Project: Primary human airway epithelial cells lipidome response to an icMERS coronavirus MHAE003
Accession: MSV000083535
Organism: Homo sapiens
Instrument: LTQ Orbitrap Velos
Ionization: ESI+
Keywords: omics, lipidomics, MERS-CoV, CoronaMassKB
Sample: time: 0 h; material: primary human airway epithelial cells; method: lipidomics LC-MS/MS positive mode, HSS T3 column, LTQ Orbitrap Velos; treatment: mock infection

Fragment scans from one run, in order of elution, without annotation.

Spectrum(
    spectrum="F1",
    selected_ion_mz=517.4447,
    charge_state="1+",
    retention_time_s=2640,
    peakList=[
    (405.3756, 100),
    (363.3974, 16),
    (502.5215, 14),
    (406.0219, 5),
    (445.4712, 4),
    (251.2202, 2)
]
)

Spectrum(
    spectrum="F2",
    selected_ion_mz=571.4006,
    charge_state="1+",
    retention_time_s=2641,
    peakList=[
    (553.5322, 100),
    (552.6240, 71),
    (515.4058, 56),
    (513.4435, 28),
    (554.5441, 21),
    (527.4497, 21),
    (299.2527, 17),
    (511.5075, 15),
    (514.4107, 14),
    (535.7058, 12),
    (267.3256, 11),
    (311.3416, 11),
    (371.4490, 10),
    (454.9409, 9),
    (440.4819, 9),
    (459.3710, 8),
    (534.7587, 8),
    (314.3747, 7)
]
)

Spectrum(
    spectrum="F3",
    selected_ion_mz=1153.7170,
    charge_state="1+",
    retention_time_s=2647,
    peakList=[
    (1136.2601, 100),
    (789.6486, 67),
    (791.7280, 38),
    (1025.8955, 37),
    (1034.9680, 34),
    (1052.6886, 32),
    (969.9824, 25),
    (536.7764, 24),
    (1107.0538, 23),
    (1123.9667, 23),
    (771.2081, 20),
    (1055.9742, 20),
    (590.1418, 20),
    (1052.0496, 19),
    (1103.1829, 18),
    (953.8348, 18),
    (911.7646, 17),
    (1119.0201, 17)
]
)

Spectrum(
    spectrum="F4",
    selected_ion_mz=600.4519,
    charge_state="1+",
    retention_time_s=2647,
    peakList=[
    (582.6395, 100),
    (513.4566, 59),
    (360.1931, 55),
    (314.3509, 42),
    (581.7740, 41),
    (544.4942, 31),
    (286.3499, 30),
    (583.5321, 29),
    (543.5399, 23),
    (377.3312, 17),
    (557.5215, 17),
    (540.6085, 16),
    (414.4290, 15),
    (487.5921, 14),
    (558.4286, 13),
    (502.5251, 12),
    (554.6838, 12),
    (515.5087, 12)
]
)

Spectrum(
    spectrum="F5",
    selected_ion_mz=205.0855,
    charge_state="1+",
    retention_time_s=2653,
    peakList=[
    (149.0215, 100),
    (163.1673, 42),
    (109.1425, 23),
    (188.1317, 15),
    (187.1868, 15),
    (121.1634, 13),
    (177.0985, 12),
    (145.1679, 11),
    (163.8827, 7),
    (169.1851, 6),
    (179.0175, 5),
    (105.1342, 5),
    (131.1286, 4),
    (95.0512, 4),
    (160.0218, 4),
    (178.0389, 2),
    (148.0782, 2),
    (59.0854, 2)
]
)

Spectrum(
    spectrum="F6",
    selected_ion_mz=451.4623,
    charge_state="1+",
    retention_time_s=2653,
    peakList=[
    (433.4756, 100),
    (99.0814, 47),
    (140.1064, 42),
    (155.0990, 32),
    (451.4690, 26),
    (395.3240, 22),
    (378.4429, 17),
    (123.0793, 17),
    (434.4724, 16),
    (312.3338, 6),
    (415.4813, 6),
    (391.4653, 5),
    (137.0902, 4),
    (125.1273, 3),
    (419.4845, 3),
    (193.1941, 3),
    (367.0972, 3),
    (153.0876, 3)
]
)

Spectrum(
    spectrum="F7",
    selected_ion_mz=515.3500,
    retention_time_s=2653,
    peakList=[
    (459.2922, 100),
    (515.3558, 47),
    (458.2890, 26),
    (403.1963, 5),
    (403.2360, 4),
    (402.2258, 3),
    (457.2861, 1),
    (149.0595, 1),
    (442.3756, 1),
    (443.3853, 1)
]
)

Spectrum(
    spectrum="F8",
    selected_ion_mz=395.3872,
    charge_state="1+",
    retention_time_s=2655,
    peakList=[
    (378.4251, 100),
    (268.2934, 53),
    (284.3531, 22),
    (379.3808, 20),
    (340.2584, 18),
    (338.3843, 17),
    (129.0723, 12),
    (111.0691, 9),
    (339.2344, 7),
    (368.3910, 4),
    (268.9000, 3),
    (354.4134, 3),
    (360.4226, 2),
    (350.3807, 2),
    (191.1264, 2),
    (337.3846, 1),
    (298.3729, 1),
    (270.1712, 1)
]
)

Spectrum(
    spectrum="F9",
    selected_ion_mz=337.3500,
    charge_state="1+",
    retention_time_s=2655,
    peakList=[
    (319.3836, 100),
    (95.1295, 24),
    (109.1138, 23),
    (137.1529, 17),
    (151.1511, 16),
    (111.1530, 16),
    (123.1588, 15),
    (263.3009, 10),
    (165.1826, 9),
    (253.2594, 8),
    (281.3262, 6),
    (238.2802, 5),
    (183.1469, 4),
    (221.2357, 3),
    (279.3401, 3),
    (209.2260, 2),
    (173.1501, 2),
    (163.2004, 2)
]
)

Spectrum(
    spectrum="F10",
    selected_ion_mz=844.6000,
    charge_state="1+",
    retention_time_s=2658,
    peakList=[
    (184.0728, 100),
    (283.0179, 63),
    (264.2674, 32),
    (227.1998, 27),
    (562.4946, 12),
    (199.1682, 10),
    (302.9638, 8),
    (284.0231, 8),
    (185.0771, 5),
    (255.2323, 5),
    (265.0099, 4),
    (138.1284, 4),
    (106.9045, 4),
    (541.4248, 4),
    (167.9785, 4),
    (282.2778, 4),
    (388.3503, 3),
    (239.0919, 3)
]
)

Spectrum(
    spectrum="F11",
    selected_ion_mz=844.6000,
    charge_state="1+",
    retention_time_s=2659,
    peakList=[
    (826.6665, 100),
    (659.7031, 45),
    (810.7402, 29),
    (730.6343, 16),
    (520.5171, 9),
    (282.9398, 9),
    (562.4921, 8),
    (724.6731, 8),
    (808.7137, 7),
    (827.6088, 7),
    (785.6561, 6),
    (584.4553, 6),
    (732.7449, 6),
    (759.6614, 5),
    (690.6168, 5),
    (184.0055, 5),
    (481.3030, 4),
    (482.2911, 4)
]
)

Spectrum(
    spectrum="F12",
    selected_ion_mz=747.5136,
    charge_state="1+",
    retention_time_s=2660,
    peakList=[
    (184.0727, 100),
    (185.0762, 12),
    (463.2180, 12),
    (124.9999, 4),
    (465.2333, 4),
    (124.9370, 3),
    (142.9473, 3),
    (309.2817, 2),
    (564.4731, 2),
    (688.0751, 2),
    (232.8200, 2),
    (106.9028, 1),
    (104.1069, 1),
    (611.0964, 1),
    (293.2073, 1),
    (505.2227, 1),
    (436.4083, 1),
    (348.1370, 1)
]
)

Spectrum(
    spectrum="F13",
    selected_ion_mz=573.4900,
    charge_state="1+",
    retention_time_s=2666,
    peakList=[
    (311.2926, 100),
    (555.6641, 88),
    (337.3231, 38),
    (339.3954, 32),
    (554.6761, 31),
    (517.5582, 29),
    (319.2989, 26),
    (536.7274, 25),
    (515.4877, 24),
    (556.5935, 20),
    (537.6676, 18),
    (265.2744, 15),
    (313.3427, 13),
    (499.6067, 13),
    (237.1900, 12),
    (516.7598, 12),
    (245.2724, 11),
    (513.5462, 10)
]
)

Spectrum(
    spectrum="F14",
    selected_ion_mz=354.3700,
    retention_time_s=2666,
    peakList=[
    (296.3418, 100),
    (103.0694, 80),
    (322.3726, 75),
    (175.1068, 46),
    (295.3537, 42),
    (336.3889, 34),
    (337.2960, 34),
    (309.3030, 24),
    (282.3363, 20),
    (304.3109, 17),
    (284.3291, 10),
    (291.2844, 7),
    (326.3989, 6),
    (256.2712, 6),
    (97.1292, 5),
    (298.3612, 5),
    (270.3252, 5),
    (321.3192, 4)
]
)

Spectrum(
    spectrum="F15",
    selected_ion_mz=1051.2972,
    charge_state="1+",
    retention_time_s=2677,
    peakList=[
    (939.8450, 100),
    (746.5947, 47),
    (917.9612, 47),
    (912.7535, 42),
    (935.6267, 38),
    (949.9260, 37),
    (1033.6318, 36),
    (966.6891, 33),
    (897.0006, 33),
    (844.7523, 31),
    (908.1870, 31),
    (988.6118, 31),
    (889.7593, 30),
    (1016.1068, 30),
    (282.1749, 29),
    (797.7115, 29),
    (925.7109, 28),
    (786.9380, 27)
]
)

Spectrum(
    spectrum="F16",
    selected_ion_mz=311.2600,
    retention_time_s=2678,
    peakList=[
    (237.2638, 100),
    (219.2166, 71),
    (293.3668, 54),
    (135.0894, 43),
    (149.1056, 38),
    (163.1784, 27),
    (81.0928, 25),
    (121.0817, 24),
    (111.1191, 22),
    (275.3299, 20),
    (137.0978, 19),
    (123.1382, 19),
    (201.1877, 15),
    (251.2371, 11),
    (139.0858, 11),
    (153.1913, 11),
    (125.1173, 10),
    (151.1958, 10)
]
)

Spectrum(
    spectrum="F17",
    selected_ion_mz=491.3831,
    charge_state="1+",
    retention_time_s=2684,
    peakList=[
    (473.5026, 100),
    (461.5042, 19),
    (431.4622, 19),
    (460.5160, 14),
    (433.5318, 12),
    (435.4035, 12),
    (455.5257, 11),
    (463.4499, 10),
    (472.5547, 8),
    (474.4439, 8),
    (417.4091, 7),
    (123.0689, 7),
    (445.5182, 6),
    (434.4674, 4),
    (377.4453, 4),
    (151.1396, 3),
    (379.3730, 3),
    (482.8036, 3)
]
)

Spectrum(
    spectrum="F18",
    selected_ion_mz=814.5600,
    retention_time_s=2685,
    peakList=[
    (629.6261, 100),
    (796.6675, 96),
    (184.0104, 37),
    (780.7379, 28),
    (740.5043, 27),
    (778.7772, 19),
    (433.2467, 18),
    (489.4004, 14),
    (756.6632, 13),
    (755.5704, 12),
    (702.7129, 12),
    (673.5750, 11),
    (461.1594, 9),
    (475.3725, 8),
    (459.1532, 7),
    (797.3708, 7),
    (754.8612, 6),
    (463.3969, 5)
]
)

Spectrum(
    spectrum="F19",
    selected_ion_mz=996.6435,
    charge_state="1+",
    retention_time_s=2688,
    peakList=[
    (978.8289, 100),
    (492.5558, 41),
    (885.0386, 23),
    (905.5302, 18),
    (654.5978, 17),
    (792.8359, 15),
    (816.6830, 14),
    (791.7311, 13),
    (489.7741, 12),
    (911.6277, 10),
    (811.2289, 7),
    (909.6995, 7),
    (721.4755, 7),
    (877.8027, 7),
    (834.5103, 7),
    (726.8467, 6),
    (856.5266, 6),
    (601.2570, 6)
]
)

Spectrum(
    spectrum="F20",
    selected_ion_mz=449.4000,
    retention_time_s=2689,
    peakList=[
    (431.4769, 100),
    (393.3552, 28),
    (123.0643, 21),
    (413.4424, 13),
    (391.3873, 9),
    (151.1032, 8),
    (165.1195, 8),
    (109.0831, 7),
    (430.6759, 6),
    (179.1180, 5),
    (193.2471, 5),
    (137.0680, 5),
    (375.4333, 5),
    (421.4995, 4),
    (191.1168, 4),
    (407.4997, 4),
    (207.1387, 3),
    (432.4423, 3)
]
)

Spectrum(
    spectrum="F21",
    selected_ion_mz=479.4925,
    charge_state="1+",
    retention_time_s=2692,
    peakList=[
    (140.0847, 100),
    (461.5097, 35),
    (405.4559, 17),
    (462.5552, 17),
    (423.3496, 14),
    (434.5203, 8),
    (460.5358, 8),
    (406.4218, 7),
    (443.4414, 4),
    (422.5133, 3),
    (404.4769, 3),
    (447.4788, 2),
    (123.1093, 2),
    (421.4181, 2),
    (377.4181, 2),
    (420.5159, 2),
    (433.4986, 2),
    (341.4237, 1)
]
)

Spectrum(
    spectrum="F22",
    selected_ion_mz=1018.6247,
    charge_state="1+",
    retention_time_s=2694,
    peakList=[
    (856.7332, 100),
    (857.7020, 28)
]
)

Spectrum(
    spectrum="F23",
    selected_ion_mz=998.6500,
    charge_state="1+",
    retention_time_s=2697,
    peakList=[
    (980.9198, 100),
    (493.6969, 17),
    (853.5742, 14),
    (878.8539, 14),
    (836.7046, 13),
    (940.7407, 12),
    (361.3865, 10),
    (835.5760, 10),
    (954.8229, 9),
    (674.4276, 9),
    (697.6924, 9),
    (887.0862, 9),
    (857.6847, 9),
    (925.1306, 9),
    (956.4904, 8),
    (831.8857, 8),
    (494.7352, 8),
    (793.0292, 7)
]
)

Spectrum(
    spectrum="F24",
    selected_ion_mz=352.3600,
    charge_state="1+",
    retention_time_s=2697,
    peakList=[
    (335.3966, 100),
    (226.2713, 47),
    (317.3857, 45),
    (254.2783, 40),
    (268.2967, 37),
    (334.4071, 35),
    (212.1939, 34),
    (310.3524, 32),
    (296.3137, 29),
    (198.2149, 24),
    (111.1150, 21),
    (97.1329, 19),
    (170.1547, 17),
    (156.1204, 12),
    (83.1126, 11),
    (142.1614, 9),
    (333.6962, 8),
    (123.1628, 7)
]
)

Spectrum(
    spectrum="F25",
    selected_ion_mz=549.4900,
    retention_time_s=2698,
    peakList=[
    (493.3380, 100),
    (531.6000, 28),
    (265.2650, 16),
    (211.1823, 9),
    (489.5802, 6),
    (494.0013, 5),
    (321.3366, 5),
    (530.5576, 5),
    (532.5834, 5),
    (475.5078, 5),
    (237.2211, 4),
    (247.2543, 4),
    (238.2582, 3),
    (513.5988, 3),
    (149.1662, 3),
    (491.5960, 2),
    (135.1117, 2),
    (437.3992, 2)
]
)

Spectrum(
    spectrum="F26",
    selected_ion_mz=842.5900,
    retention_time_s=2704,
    peakList=[
    (824.7570, 100),
    (657.7311, 52),
    (808.7968, 23),
    (488.3256, 13),
    (462.4211, 11),
    (688.4954, 10),
    (184.0442, 10),
    (487.3345, 9),
    (730.7373, 8),
    (482.4063, 8),
    (481.2928, 8),
    (806.7676, 8),
    (825.8464, 7),
    (461.3140, 7),
    (658.4336, 6),
    (700.6176, 6),
    (782.6818, 5),
    (701.6891, 5)
]
)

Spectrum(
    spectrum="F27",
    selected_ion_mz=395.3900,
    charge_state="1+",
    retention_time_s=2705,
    peakList=[
    (377.4266, 100),
    (339.2542, 64),
    (359.4157, 40),
    (191.1530, 15),
    (149.1056, 11),
    (111.1095, 9),
    (376.7417, 9),
    (125.1034, 8),
    (109.0425, 8),
    (233.2699, 8),
    (123.1402, 8),
    (378.3211, 7),
    (95.0904, 7),
    (395.3921, 6),
    (151.1781, 6),
    (337.4045, 5),
    (319.3717, 5),
    (177.1302, 5)
]
)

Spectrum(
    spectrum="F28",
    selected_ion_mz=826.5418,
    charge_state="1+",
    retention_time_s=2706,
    peakList=[
    (808.7046, 100),
    (183.9980, 77),
    (641.6060, 13),
    (792.7587, 11),
    (739.6825, 10),
    (314.3592, 10),
    (767.6621, 7),
    (768.8831, 5),
    (685.7089, 4),
    (740.9592, 4),
    (714.8337, 4),
    (728.7395, 4),
    (184.9422, 4),
    (766.7279, 4),
    (544.3999, 4),
    (749.6594, 3),
    (512.5292, 3),
    (783.5206, 3)
]
)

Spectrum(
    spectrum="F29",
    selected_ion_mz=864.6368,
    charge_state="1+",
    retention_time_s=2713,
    peakList=[
    (255.2291, 100),
    (227.1935, 66),
    (847.7594, 23),
    (255.8360, 6),
    (227.8042, 5),
    (846.9260, 5),
    (487.3573, 5),
    (805.6498, 4),
    (515.5040, 4),
    (485.3001, 1),
    (531.4434, 1),
    (559.4794, 1),
    (722.6390, 1)
]
)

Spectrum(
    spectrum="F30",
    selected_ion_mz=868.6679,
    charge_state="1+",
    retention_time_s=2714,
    peakList=[
    (255.2526, 100),
    (227.1735, 64),
    (227.8485, 5),
    (851.7377, 5),
    (387.3248, 3),
    (359.2667, 3),
    (299.2530, 3),
    (271.2521, 3),
    (850.7576, 3),
    (256.2502, 1),
    (809.6610, 1)
]
)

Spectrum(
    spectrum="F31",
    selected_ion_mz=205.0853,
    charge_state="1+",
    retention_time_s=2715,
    peakList=[
    (149.1090, 100),
    (188.1052, 33),
    (187.0149, 32),
    (177.1401, 20),
    (163.1144, 17),
    (135.0036, 13),
    (148.0687, 11),
    (123.0375, 9),
    (159.1027, 9),
    (163.9910, 7),
    (143.0378, 7),
    (145.1409, 7),
    (113.0179, 7),
    (121.1040, 6),
    (146.1004, 4),
    (147.0235, 4),
    (98.1077, 4),
    (161.1656, 3)
]
)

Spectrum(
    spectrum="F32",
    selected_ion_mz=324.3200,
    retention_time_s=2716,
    peakList=[
    (296.3459, 100),
    (306.2345, 73),
    (307.3068, 24),
    (305.3288, 17),
    (282.3062, 17),
    (125.1157, 6),
    (109.0766, 6),
    (135.0734, 5),
    (264.2196, 5),
    (165.1898, 5),
    (254.2567, 4),
    (150.9968, 4),
    (181.1440, 4),
    (288.3007, 4),
    (278.2312, 3),
    (279.2249, 3),
    (195.2274, 3),
    (81.0525, 3)
]
)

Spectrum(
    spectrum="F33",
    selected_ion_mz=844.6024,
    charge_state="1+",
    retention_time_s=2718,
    peakList=[
    (826.7057, 100),
    (482.2782, 52),
    (481.3112, 49),
    (659.7009, 38),
    (483.3301, 28),
    (810.6794, 27),
    (484.2764, 25),
    (227.1418, 11),
    (690.6660, 9),
    (808.7081, 8),
    (730.5078, 7),
    (184.0756, 6),
    (827.5205, 5),
    (661.5382, 5),
    (724.5912, 4),
    (801.3690, 3),
    (384.2559, 3),
    (385.2590, 3)
]
)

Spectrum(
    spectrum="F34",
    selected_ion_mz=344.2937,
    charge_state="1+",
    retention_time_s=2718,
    peakList=[
    (327.3178, 100),
    (329.3870, 58),
    (242.2531, 6),
    (287.3301, 6),
    (267.2041, 6),
    (289.2301, 6),
    (283.3558, 6),
    (308.7509, 5),
    (286.2131, 5),
    (174.2034, 4),
    (238.2673, 4),
    (230.1758, 4),
    (314.1548, 4)
]
)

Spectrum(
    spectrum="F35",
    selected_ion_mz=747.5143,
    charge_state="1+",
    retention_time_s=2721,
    peakList=[
    (184.0728, 100),
    (564.4669, 59),
    (185.0765, 13),
    (563.4639, 10),
    (688.4594, 8),
    (146.9829, 2),
    (331.1533, 2),
    (171.9894, 2),
    (195.8171, 2),
    (727.1569, 1),
    (265.9630, 1),
    (707.5304, 1),
    (622.7579, 1),
    (598.3551, 1),
    (521.5444, 1),
    (418.2538, 1),
    (716.8776, 1),
    (530.9009, 1)
]
)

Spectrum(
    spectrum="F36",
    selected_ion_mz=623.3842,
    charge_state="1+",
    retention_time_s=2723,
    peakList=[
    (511.2599, 100),
    (455.1972, 57),
    (567.3222, 25),
    (399.1349, 8),
    (623.3845, 3)
]
)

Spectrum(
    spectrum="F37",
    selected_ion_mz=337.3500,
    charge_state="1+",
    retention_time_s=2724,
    peakList=[
    (319.3321, 100),
    (109.1054, 33),
    (95.0472, 28),
    (151.1520, 27),
    (267.2581, 27),
    (97.1214, 27),
    (123.0465, 22),
    (137.1090, 21),
    (111.0824, 18),
    (125.0916, 15),
    (81.0970, 14),
    (83.0817, 13),
    (245.1515, 13),
    (193.1241, 12),
    (249.2914, 12),
    (165.1643, 11),
    (263.2106, 11),
    (207.2463, 10)
]
)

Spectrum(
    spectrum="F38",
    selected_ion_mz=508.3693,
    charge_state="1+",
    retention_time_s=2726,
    peakList=[
    (314.3727, 100),
    (490.5460, 12),
    (315.0070, 6),
    (462.4242, 3),
    (489.5673, 3),
    (491.5106, 2),
    (452.4016, 1),
    (472.5197, 1)
]
)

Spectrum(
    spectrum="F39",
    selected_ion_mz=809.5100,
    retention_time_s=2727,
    peakList=[
    (724.7355, 100),
    (791.7651, 89),
    (750.7776, 50),
    (184.0400, 33),
    (668.6959, 29),
    (311.3683, 26),
    (255.2205, 25),
    (624.7050, 20),
    (792.6761, 20),
    (735.6154, 19),
    (283.2410, 18),
    (501.2302, 18),
    (723.9894, 16),
    (445.4148, 15),
    (800.6996, 15),
    (749.8719, 14),
    (481.3162, 12),
    (453.3031, 12)
]
)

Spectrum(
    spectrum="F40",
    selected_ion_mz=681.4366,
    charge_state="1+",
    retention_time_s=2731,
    peakList=[
    (569.5861, 100),
    (663.6824, 13),
    (184.0924, 9),
    (623.6062, 7),
    (662.7779, 7),
    (625.5035, 6),
    (624.6754, 5),
    (570.5035, 4),
    (547.5571, 3),
    (620.7038, 3),
    (645.8438, 3),
    (664.6711, 3),
    (551.4811, 3),
    (621.6850, 2),
    (622.6937, 2),
    (424.4750, 2),
    (341.4031, 2),
    (593.7217, 2)
]
)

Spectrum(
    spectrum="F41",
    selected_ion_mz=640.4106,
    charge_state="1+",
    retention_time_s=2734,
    peakList=[
    (622.5286, 100),
    (623.5343, 99),
    (582.6222, 34),
    (584.4445, 33),
    (568.6223, 28),
    (564.5496, 16),
    (605.5179, 13),
    (326.4010, 12),
    (580.6270, 10),
    (596.8006, 9),
    (550.6370, 9),
    (510.5484, 9),
    (538.5567, 8),
    (583.8057, 8),
    (542.5233, 6),
    (566.5406, 6),
    (578.6194, 6),
    (565.5731, 6)
]
)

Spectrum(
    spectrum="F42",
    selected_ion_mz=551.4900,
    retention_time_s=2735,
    peakList=[
    (237.2117, 100),
    (238.2038, 93),
    (239.1958, 76),
    (240.2144, 59),
    (533.6385, 25),
    (532.6234, 22),
    (220.1889, 21),
    (294.3243, 19),
    (495.3925, 18),
    (219.1969, 18),
    (137.0852, 18),
    (135.0865, 16),
    (123.0885, 16),
    (293.2216, 14),
    (121.0482, 13),
    (477.5067, 13),
    (491.5611, 12),
    (149.0795, 11)
]
)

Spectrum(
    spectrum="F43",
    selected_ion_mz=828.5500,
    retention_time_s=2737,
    peakList=[
    (810.6927, 100),
    (643.7201, 73),
    (794.8196, 26),
    (183.9814, 21),
    (811.6704, 18),
    (741.5774, 18),
    (716.6588, 15),
    (769.6259, 13),
    (686.6683, 9),
    (507.5356, 9),
    (687.5707, 8),
    (784.4031, 8),
    (793.7008, 7),
    (782.6898, 6),
    (770.6781, 6),
    (792.7183, 6),
    (760.3896, 6),
    (768.7369, 5)
]
)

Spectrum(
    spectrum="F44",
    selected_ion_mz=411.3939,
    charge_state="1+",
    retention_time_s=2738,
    peakList=[
    (115.0727, 100),
    (393.4258, 56),
    (355.3144, 54),
    (171.1126, 53),
    (185.1114, 50),
    (243.1348, 31),
    (200.1125, 30),
    (392.4299, 24),
    (153.0645, 11),
    (282.2888, 10),
    (383.4604, 9),
    (127.0633, 7),
    (98.1043, 6),
    (340.4030, 6),
    (320.3574, 6),
    (394.4117, 4),
    (216.9305, 4),
    (267.2813, 4)
]
)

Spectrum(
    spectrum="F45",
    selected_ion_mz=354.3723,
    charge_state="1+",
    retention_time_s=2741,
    peakList=[
    (103.0657, 100),
    (175.1092, 67),
    (337.3497, 38),
    (318.3595, 8),
    (322.3889, 6),
    (267.0887, 3),
    (326.3328, 2),
    (313.3755, 2),
    (175.8820, 1),
    (319.3376, 1)
]
)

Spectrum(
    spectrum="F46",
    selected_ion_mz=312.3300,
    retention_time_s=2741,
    peakList=[
    (294.3049, 100),
    (276.3036, 29),
    (135.1541, 25),
    (219.2680, 22),
    (123.1592, 16),
    (183.0784, 10),
    (254.2581, 9),
    (194.2147, 9),
    (159.1630, 8),
    (234.1832, 8),
    (124.1251, 8),
    (215.2700, 8),
    (277.2073, 7),
    (192.1789, 7),
    (109.1456, 7),
    (139.1047, 7),
    (150.1472, 7),
    (196.2281, 7)
]
)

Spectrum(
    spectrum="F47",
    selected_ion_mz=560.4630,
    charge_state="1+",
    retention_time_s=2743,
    peakList=[
    (363.3735, 100),
    (448.4102, 97),
    (486.5104, 49),
    (500.4914, 24),
    (542.5814, 23),
    (251.2021, 16),
    (541.6118, 10),
    (138.0803, 10),
    (503.6766, 9),
    (543.5201, 6),
    (388.3651, 5),
    (444.5051, 5),
    (449.3726, 4),
    (332.3158, 4),
    (502.5677, 4),
    (364.1772, 3),
    (504.6126, 3),
    (501.5147, 3)
]
)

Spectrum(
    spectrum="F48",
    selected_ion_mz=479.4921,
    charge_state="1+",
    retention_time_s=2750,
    peakList=[
    (140.1501, 100),
    (461.5218, 38),
    (405.4809, 17),
    (423.2607, 11),
    (462.4869, 8),
    (460.5282, 7),
    (404.4659, 4),
    (421.4354, 3),
    (443.5205, 2),
    (123.1387, 1),
    (195.1199, 1),
    (434.5281, 1)
]
)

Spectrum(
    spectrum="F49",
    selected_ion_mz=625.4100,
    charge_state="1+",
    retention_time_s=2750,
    peakList=[
    (607.5131, 100),
    (533.4302, 44),
    (517.4265, 41),
    (515.4390, 34),
    (569.4311, 30),
    (251.1042, 12),
    (411.3698, 11),
    (503.4325, 8),
    (341.1656, 7),
    (568.4485, 6),
    (201.1416, 6),
    (606.8955, 5),
    (513.3754, 4),
    (231.1541, 3),
    (608.5456, 2),
    (249.1027, 2),
    (393.3623, 2),
    (413.4596, 2)
]
)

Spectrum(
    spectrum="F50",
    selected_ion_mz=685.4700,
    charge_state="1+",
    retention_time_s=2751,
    peakList=[
    (430.1583, 100),
    (429.1337, 62),
    (667.6465, 61),
    (626.5497, 45),
    (666.7388, 23),
    (625.4557, 20),
    (356.1556, 18),
    (627.5906, 17),
    (668.6007, 16),
    (355.2957, 13),
    (341.1020, 13),
    (371.3962, 12),
    (599.5862, 12),
    (544.6344, 11),
    (653.6868, 9),
    (342.1178, 9),
    (572.6143, 9),
    (522.6472, 8)
]
)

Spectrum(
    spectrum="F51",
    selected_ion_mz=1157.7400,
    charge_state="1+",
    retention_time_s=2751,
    peakList=[
    (283.2623, 100),
    (227.1998, 100),
    (284.2657, 43),
    (228.2032, 32),
    (255.2307, 15),
    (256.2349, 5),
    (99.0438, 3),
    (111.0439, 3),
    (133.0855, 3),
    (155.0704, 2),
    (596.4127, 1),
    (94.8587, 1),
    (317.8678, 1)
]
)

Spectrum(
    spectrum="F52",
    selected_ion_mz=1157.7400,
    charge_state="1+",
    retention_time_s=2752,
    peakList=[
    (283.2562, 100),
    (284.2564, 51),
    (1141.0432, 22),
    (327.3311, 5),
    (255.1952, 4),
    (1139.7386, 3),
    (438.4656, 3),
    (1093.0695, 3),
    (359.3996, 2),
    (701.7317, 2),
    (914.7145, 2),
    (720.6163, 2),
    (1045.6427, 2),
    (271.3291, 2),
    (578.5594, 2),
    (416.4678, 2),
    (570.5298, 2),
    (917.9968, 2)
]
)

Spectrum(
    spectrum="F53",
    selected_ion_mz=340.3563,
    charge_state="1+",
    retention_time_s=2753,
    peakList=[
    (322.3681, 100),
    (266.3130, 27),
    (74.0984, 26),
    (283.3481, 18),
    (265.2973, 16),
    (280.2699, 13),
    (267.3158, 13),
    (321.7533, 11),
    (97.1231, 10),
    (282.3267, 8),
    (312.2686, 8),
    (181.1026, 5),
    (228.2837, 5),
    (136.1619, 5),
    (123.1574, 5),
    (285.3140, 5),
    (331.8043, 4),
    (173.1877, 4)
]
)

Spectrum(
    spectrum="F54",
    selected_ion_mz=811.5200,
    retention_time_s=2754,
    peakList=[
    (793.7826, 100),
    (794.7242, 36),
    (184.0533, 35),
    (501.3704, 29),
    (499.3770, 25),
    (752.7968, 20),
    (751.8364, 18),
    (498.4576, 17),
    (699.7756, 16),
    (473.3167, 15),
    (626.6865, 13),
    (455.2353, 13),
    (185.1703, 12),
    (753.7153, 12),
    (735.8057, 12),
    (483.4487, 12),
    (698.5938, 11),
    (447.4023, 10)
]
)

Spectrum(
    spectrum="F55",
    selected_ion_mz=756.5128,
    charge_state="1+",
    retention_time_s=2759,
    peakList=[
    (615.5775, 100),
    (738.6980, 66),
    (184.0351, 30),
    (697.6619, 24),
    (739.5269, 20),
    (657.6475, 16),
    (698.7416, 14),
    (571.5748, 11),
    (669.5884, 11),
    (616.5423, 10),
    (549.6479, 10),
    (207.9919, 10),
    (318.1494, 10),
    (597.7578, 9),
    (644.7087, 9),
    (720.8306, 7),
    (390.4733, 7),
    (696.6415, 7)
]
)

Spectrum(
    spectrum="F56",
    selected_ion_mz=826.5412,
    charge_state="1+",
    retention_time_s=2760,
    peakList=[
    (808.8397, 100),
    (184.1469, 38),
    (792.8542, 27),
    (641.6543, 20),
    (685.7379, 19),
    (809.6415, 17),
    (783.6919, 16),
    (504.3976, 16),
    (766.6294, 13),
    (728.8085, 12),
    (365.3812, 10),
    (314.3602, 9),
    (560.5579, 8),
    (791.9167, 8),
    (739.6482, 8),
    (767.6647, 7),
    (727.5819, 7),
    (684.7078, 7)
]
)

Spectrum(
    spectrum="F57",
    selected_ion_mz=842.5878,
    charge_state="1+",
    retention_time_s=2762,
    peakList=[
    (824.7249, 100),
    (808.7522, 31),
    (657.7029, 25),
    (806.7504, 18),
    (184.1396, 7),
    (648.6505, 4),
    (825.7584, 4),
    (783.8662, 4),
    (782.9016, 4),
    (461.3442, 4),
    (462.3682, 3),
    (784.7698, 3),
    (488.2917, 3),
    (701.7770, 3),
    (730.8623, 3),
    (700.6439, 2),
    (487.3917, 2),
    (727.3879, 2)
]
)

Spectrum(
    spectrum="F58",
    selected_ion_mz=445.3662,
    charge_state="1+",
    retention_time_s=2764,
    peakList=[
    (189.1347, 100),
    (314.3806, 71),
    (132.1175, 60),
    (427.4596, 27),
    (429.0771, 27),
    (239.2600, 20),
    (207.1284, 17),
    (389.3131, 8),
    (161.0793, 6),
    (387.3415, 5),
    (328.4050, 4),
    (149.1638, 4),
    (399.4005, 3),
    (307.2907, 3),
    (426.6773, 3),
    (289.2888, 2),
    (409.4668, 2),
    (287.1652, 2)
]
)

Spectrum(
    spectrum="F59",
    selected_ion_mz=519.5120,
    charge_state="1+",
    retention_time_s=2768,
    peakList=[
    (501.6068, 100),
    (151.1312, 16),
    (483.5652, 9),
    (463.3065, 8),
    (193.1910, 8),
    (123.1120, 7),
    (395.4510, 6),
    (109.1031, 6),
    (502.4909, 5),
    (500.9673, 5),
    (165.1676, 4),
    (137.0697, 4),
    (461.5391, 4),
    (207.2141, 3),
    (406.4215, 3),
    (407.3999, 3),
    (413.4118, 3),
    (233.2633, 2)
]
)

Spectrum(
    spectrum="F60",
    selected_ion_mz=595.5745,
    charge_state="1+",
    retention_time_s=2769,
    peakList=[
    (577.6638, 100),
    (539.4570, 84),
    (578.7034, 45),
    (535.4862, 33),
    (537.5649, 28),
    (576.9792, 15),
    (559.6237, 10),
    (393.4641, 10),
    (549.3130, 9),
    (507.5743, 8),
    (253.1440, 7),
    (521.6295, 7),
    (454.5527, 7),
    (519.4633, 7),
    (309.3358, 7),
    (540.3870, 7),
    (567.7922, 7),
    (363.2827, 7)
]
)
